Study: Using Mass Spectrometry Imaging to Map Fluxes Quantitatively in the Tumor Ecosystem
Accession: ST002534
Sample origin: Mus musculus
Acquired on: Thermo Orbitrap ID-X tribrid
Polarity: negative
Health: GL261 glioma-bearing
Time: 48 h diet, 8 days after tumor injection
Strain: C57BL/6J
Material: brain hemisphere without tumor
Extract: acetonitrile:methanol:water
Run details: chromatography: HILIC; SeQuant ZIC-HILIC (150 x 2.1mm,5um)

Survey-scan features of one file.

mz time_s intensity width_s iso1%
550.843 763 1.4e3 28 -
234.936 765 1.5e4 83 -
105.936 765 6.2e3 24 -
102.056 765 3.1e3 73 -
96.960 765 2.7e3 37 -
131.998 765 2.1e3 34 -
202.079 765 2.0e3 118 -
129.056 765 1.7e3 86 -
91.021 767 2.2e4 8 -
216.925 767 2.0e4 86 -
83.025 767 6.7e3 18 -
374.879 767 6.5e3 100 -
175.960 767 6.1e3 30 -
144.975 767 5.9e3 14 -
94.993 767 5.7e3 28 -
121.029 767 3.7e3 26 -
396.861 767 2.2e3 45 -
160.949 767 1.8e3 106 -
115.076 767 1.5e3 229 -
294.179 767 1.5e3 135 -
94.980 769 2.3e4 8 -
157.123 769 5.2e3 24 -
436.841 769 4.0e3 30 -
312.913 769 2.1e3 39 -
109.041 769 1.8e3 109 -
83.025 773 5.3e3 8 -
216.922 773 1.5e3 45 -
278.887 775 2.8e3 26 -
149.047 775 1.7e3 118 -
394.885 777 1.8e4 22 -
166.957 777 7.8e3 12 -
105.936 777 7.1e3 8 -
157.123 777 6.0e3 39 -
96.977 777 5.4e3 29 -
592.831 777 4.2e3 20 -
494.844 777 2.0e3 16 -
100.040 777 1.7e3 79 -
96.985 777 1.6e3 82 -
416.867 779 1.0e4 12 -
92.022 779 9.0e3 18 -
95.980 779 7.6e3 14 -
94.993 779 6.9e3 29 -
188.939 779 6.3e3 10 -
98.025 779 5.2e3 36 -
175.960 779 4.9e3 10 -
91.040 779 4.4e3 58 -
75.962 779 3.6e3 14 -
130.087 779 3.2e3 53 -
74.025 779 2.9e3 31 -
614.813 779 2.3e3 14 -
516.827 779 2.1e3 8 -
418.843 779 1.7e3 8 -
166.956 781 1.9e4 12 -
162.960 781 1.2e4 8 -
438.849 781 6.0e3 12 -
83.025 781 5.9e3 65 -
80.965 781 3.1e3 45 -
318.880 781 1.9e3 12 -
184.968 783 8.8e3 10 -
460.831 783 5.2e3 10 -
544.813 783 2.0e3 12 -
392.858 783 2.0e3 8 -
377.866 783 1.6e3 12 -
91.030 783 1.5e3 28 -
430.850 785 1.3e4 10 -
364.877 785 1.3e4 29 -
324.885 785 1.2e4 29 -
536.813 785 7.1e3 23 -
346.867 785 6.8e3 8 -
470.842 785 6.4e3 25 -
99.006 785 6.2e3 10 -
84.991 785 6.1e3 10 -
164.977 785 6.0e3 12 -
399.849 785 4.9e3 8 -
452.832 785 4.0e3 14 -
388.858 785 3.7e3 8 -
302.903 785 3.6e3 33 -
419.845 785 3.4e3 6 -
335.876 785 3.4e3 8 -
140.978 785 3.0e3 10 -
505.814 785 2.4e3 12 -
258.909 785 1.9e3 14 -
309.894 785 1.6e3 21 -
256.913 785 1.5e3 19 -
196.936 787 1.5e4 10 -
393.864 787 1.2e4 23 -
373.867 787 1.1e4 10 -
122.967 787 1.0e4 14 -
426.850 787 9.3e3 23 -
76.969 787 7.5e3 14 -
340.881 787 6.0e3 23 -
479.832 787 5.3e3 12 -
521.822 787 4.4e3 23 -
642.777 787 2.5e3 14 -
146.966 787 2.5e3 8 -
558.794 787 2.4e3 23 -
256.960 787 2.0e3 39 -
114.936 787 1.3e3 45 -
658.777 789 1.4e3 25 -
105.936 791 8.9e3 25 -
99.043 791 3.5e3 10 -
228.928 793 2.5e4 8 -
190.955 793 1.8e4 8 -
163.994 793 7.8e3 10 -
268.919 793 7.7e3 15 -
182.989 793 5.7e3 14 -
144.973 793 5.6e3 17 -
559.813 793 5.3e3 15 -
134.047 793 5.1e3 37 -
718.764 793 4.0e3 15 -
665.777 793 3.1e3 8 -
585.798 793 2.6e3 15 -
101.981 793 2.0e3 27 -
140.978 794 1.5e4 12 -
122.965 794 8.7e3 9 -
138.999 794 8.1e3 17 -
171.960 794 5.4e3 17 -
309.951 794 3.2e3 17 -
278.900 794 2.2e3 39 -
654.788 794 1.8e3 17 -
632.790 794 1.4e3 13 -
685.773 794 1.4e3 13 -
84.991 796 2.4e4 13 -
506.832 796 1.8e4 23 6
612.799 796 1.5e4 15 10
334.890 796 1.4e4 9 -
294.898 796 1.4e4 9 -
269.959 796 8.6e3 17 -
824.729 796 8.3e3 17 -
280.921 796 7.4e3 37 -
484.850 796 6.5e3 19 -
142.996 796 6.2e3 21 -
320.886 796 6.2e3 21 -
536.816 796 5.9e3 19 -
294.896 796 5.4e3 13 -
314.900 796 5.3e3 15 -
334.887 796 5.1e3 13 -
718.755 796 5.0e3 13 -
181.009 796 4.3e3 9 -
166.994 796 4.3e3 19 -
268.918 796 4.1e3 17 -
402.884 796 3.5e3 13 -
521.825 796 3.0e3 19 -
401.369 796 2.5e3 15 -
482.871 796 2.5e3 17 -
188.932 796 2.5e3 9 -
579.813 796 2.3e3 11 -
277.925 796 2.1e3 17 -
295.406 796 1.9e3 15 -
138.015 796 1.9e3 13 -
222.915 796 1.9e3 23 -
280.895 796 1.8e3 19 -
408.882 796 1.6e3 11 -
237.932 796 1.5e3 8 -
683.441 796 1.5e3 11 -
204.967 796 1.4e3 13 -
700.764 796 1.4e3 15 -
202.953 798 2.3e4 13 -
506.834 798 1.9e4 11 -
270.943 798 1.6e4 13 -
218.921 798 1.6e4 21 -
256.927 798 1.4e4 15 -
182.989 798 1.3e4 9 -
298.906 798 1.2e4 29 -
612.793 798 1.1e4 19 14
310.935 798 1.0e4 13 -
203.987 798 9.0e3 15 -
296.919 798 7.2e3 15 -
98.022 798 6.9e3 19 -
376.907 798 6.3e3 17 -
168.962 798 6.3e3 17 -
546.824 798 6.0e3 17 -
546.827 798 5.4e3 15 -
250.940 798 5.2e3 11 -
128.980 798 5.0e3 21 -
416.899 798 4.7e3 15 -
362.891 798 4.5e3 13 -
107.934 798 4.5e3 64 -
446.846 798 4.3e3 25 -
824.717 798 4.1e3 17 -
665.782 798 4.0e3 7 -
100.002 798 3.9e3 13 -
244.963 798 3.7e3 13 -
143.033 798 3.1e3 17 -
230.948 798 3.1e3 17 -
368.384 798 3.0e3 15 47
453.849 798 2.8e3 13 -
287.900 798 2.6e3 9 -
348.387 798 2.5e3 21 67
152.978 798 2.0e3 13 -
77.970 798 1.9e3 31 -
262.907 798 1.9e3 25 -
178.928 798 1.8e3 27 -
142.012 798 1.7e3 17 -
468.855 798 1.7e3 15 -
243.979 798 1.6e3 15 -
286.908 798 1.6e3 27 -
691.759 798 1.4e3 19 -
114.056 798 1.4e3 74 -
590.816 798 1.4e3 11 -
355.901 798 1.3e3 7 -
228.927 800 1.1e4 9 -
173.495 800 6.9e3 15 -
484.852 800 6.0e3 19 -
356.904 800 5.5e3 13 -
479.833 800 5.5e3 17 -
278.942 800 4.9e3 27 -
87.009 800 4.5e3 23 -
99.043 800 4.2e3 15 -
228.958 800 3.7e3 19 -
124.983 800 3.5e3 17 -
182.005 800 3.3e3 17 -
228.925 800 3.2e3 11 -
74.991 800 2.7e3 27 -
242.944 800 2.3e3 33 -
258.909 800 1.9e3 13 -
127.001 800 1.6e3 23 -
236.931 802 1.6e4 35 -
168.973 802 5.7e3 19 -
206.950 802 5.6e3 13 -
160.949 802 5.3e3 9 -
96.977 802 4.8e3 15 -
264.926 802 3.8e3 31 -
134.973 802 1.9e3 15 -
204.913 804 1.8e4 8 -
182.931 804 1.1e4 9 -
256.918 804 4.5e3 43 -
99.926 804 4.5e3 17 -
468.841 804 2.2e3 17 -
440.887 804 1.7e3 15 -
362.876 804 1.6e3 13 -
116.959 806 2.2e4 8 -
138.941 806 6.7e3 8 -
75.962 806 3.2e3 29 -
116.958 806 2.8e3 23 -
416.842 808 1.1e4 10 -
212.912 808 7.3e3 8 -
194.906 808 5.7e3 8 -
408.855 808 5.6e3 10 -
355.873 808 4.5e3 8 -
117.929 808 2.6e3 12 -
310.878 810 1.9e4 10 -
350.870 810 1.3e4 12 -
178.934 810 1.1e4 10 -
274.887 810 9.5e3 10 -
105.936 810 8.6e3 8 -
288.896 810 4.0e3 10 -
340.859 810 3.7e3 8 -
380.851 810 3.5e3 8 -
206.911 810 3.3e3 8 -
200.942 810 2.9e3 12 -
266.914 810 2.7e3 12 -
284.898 810 2.7e3 10 -
314.880 810 2.0e3 8 -
138.941 812 2.5e4 12 -
260.880 812 1.6e4 10 -
162.947 812 1.3e4 8 -
326.851 812 1.2e4 8 -
118.958 812 1.0e4 6 -
198.905 812 9.8e3 8 -
123.902 812 9.1e3 10 -
366.844 812 7.4e3 8 -
88.040 812 7.0e3 35 -
180.952 812 6.5e3 12 -
100.965 812 6.3e3 8 -
93.019 812 5.9e3 39 -
448.789 812 4.7e3 8 -
166.936 812 4.2e3 12 -
102.056 812 3.3e3 33 -
244.932 812 2.6e3 18 -
74.025 812 2.5e3 34 -
342.825 814 7.6e3 10 -
94.993 814 7.1e3 17 -
96.977 814 5.3e3 10 -
87.009 814 5.2e3 14 -
234.894 814 4.3e3 12 -
92.025 814 4.0e3 18 -
282.888 814 3.8e3 14 -
99.020 814 3.7e3 23 -
296.895 814 3.1e3 30 -
103.042 814 2.9e3 14 -
356.832 814 2.8e3 10 -
75.009 814 2.5e3 18 -
262.878 814 2.4e3 8 -
464.764 814 2.3e3 12 -
179.056 814 2.1e3 37 -
140.940 814 1.7e3 10 -
344.823 814 1.4e3 8 -
276.854 816 1.5e4 18 -
92.022 816 9.4e3 22 -
358.799 816 8.5e3 16 -
114.980 816 8.2e3 10 -
194.907 816 6.3e3 20 -
222.885 816 5.1e3 18 -
320.843 816 4.1e3 20 -
196.926 816 3.4e3 12 -
480.738 816 3.4e3 6 -
398.792 816 2.5e3 16 -
360.797 816 2.2e3 16 -
94.001 816 1.8e3 37 -
116.964 816 1.7e3 22 -
494.746 816 1.6e3 12 -
404.825 816 1.5e3 12 -
143.035 816 1.3e3 71 -
144.954 818 7.6e3 12 -
95.980 818 7.3e3 14 -
121.029 818 3.4e3 51 -
96.970 818 3.0e3 18 -
182.910 818 2.6e3 14 -
116.963 818 2.4e3 14 -
103.043 818 2.0e3 10 -
156.914 818 1.7e3 10 -
161.944 818 1.5e3 16 -
160.955 818 1.4e3 8 -
117.955 818 1.4e3 16 -
95.986 819 1.5e4 18 -
112.052 819 1.3e4 66 -
100.965 819 1.1e4 12 -
158.970 819 9.8e3 14 -
154.915 819 9.3e3 12 -
74.968 819 3.4e3 12 -
210.882 819 2.9e3 10 -
93.009 819 2.3e3 45 -
156.950 819 2.0e3 10 -
262.904 819 1.8e3 16 -
94.983 819 1.6e3 10 -
114.936 819 1.4e3 20 -
260.906 821 1.2e4 16 -
292.828 821 1.1e4 14 -
114.980 821 1.0e4 8 -
123.902 821 9.3e3 46 -
105.936 821 8.6e3 38 -
306.835 821 8.1e3 16 -
336.817 821 6.3e3 14 -
374.773 821 4.6e3 10 -
350.825 821 3.6e3 16 -
298.862 821 3.6e3 14 -
436.774 821 3.4e3 14 -
388.781 821 3.3e3 14 -
294.826 821 3.3e3 12 -
90.028 821 2.8e3 35 -
420.799 821 2.6e3 12 -
450.781 821 2.3e3 10 -
414.766 821 2.2e3 14 -
338.815 821 2.1e3 12 -
438.773 821 2.0e3 8 -
308.833 821 1.8e3 14 -
428.773 821 1.8e3 18 -
139.975 821 1.7e3 16 -
376.771 821 1.6e3 8 -
488.736 821 1.5e3 10 -
258.918 821 1.4e3 14 -
76.969 823 8.0e3 12 -
95.980 823 8.0e3 16 -
250.869 823 7.4e3 20 -
214.911 823 6.9e3 22 -
312.869 823 5.8e3 18 -
278.852 823 2.2e3 18 -
296.874 823 1.8e3 14 -
502.745 823 1.8e3 14 -
129.019 823 1.6e3 73 -
472.763 823 1.4e3 14 -
93.001 825 6.2e3 12 -
99.926 825 4.8e3 12 -
372.807 825 3.7e3 20 -
244.906 825 2.1e3 16 -
113.024 825 1.7e3 166 -
292.859 825 1.4e3 20 -
252.893 825 1.3e3 20 -
93.019 827 5.0e3 10 -
464.789 827 4.3e3 14 -
486.771 827 2.3e3 12 -
290.861 829 7.9e3 22 -
92.022 829 7.6e3 10 -
134.047 829 6.0e3 30 -
426.833 829 5.8e3 14 -
96.977 829 5.1e3 20 -
272.892 829 3.7e3 26 -
356.833 829 2.9e3 10 -
116.072 829 2.1e3 67 -
334.851 829 2.0e3 16 -
412.799 829 2.0e3 12 -
294.916 829 1.3e3 26 -
388.877 831 8.9e3 16 -
448.814 831 6.2e3 12 -
133.014 831 6.1e3 14 -
75.962 831 4.0e3 32 -
99.020 831 4.0e3 12 -
124.040 831 3.1e3 114 -
102.056 831 3.0e3 12 -
172.958 831 2.6e3 24 -
252.905 831 2.4e3 30 -
216.921 831 2.2e3 22 -
117.019 831 2.1e3 12 -
470.796 831 2.0e3 10 -
602.795 831 1.9e3 10 -
624.778 831 1.8e3 10 -
412.835 831 1.7e3 14 -
294.861 831 1.6e3 10 -
131.998 831 1.4e3 106 -
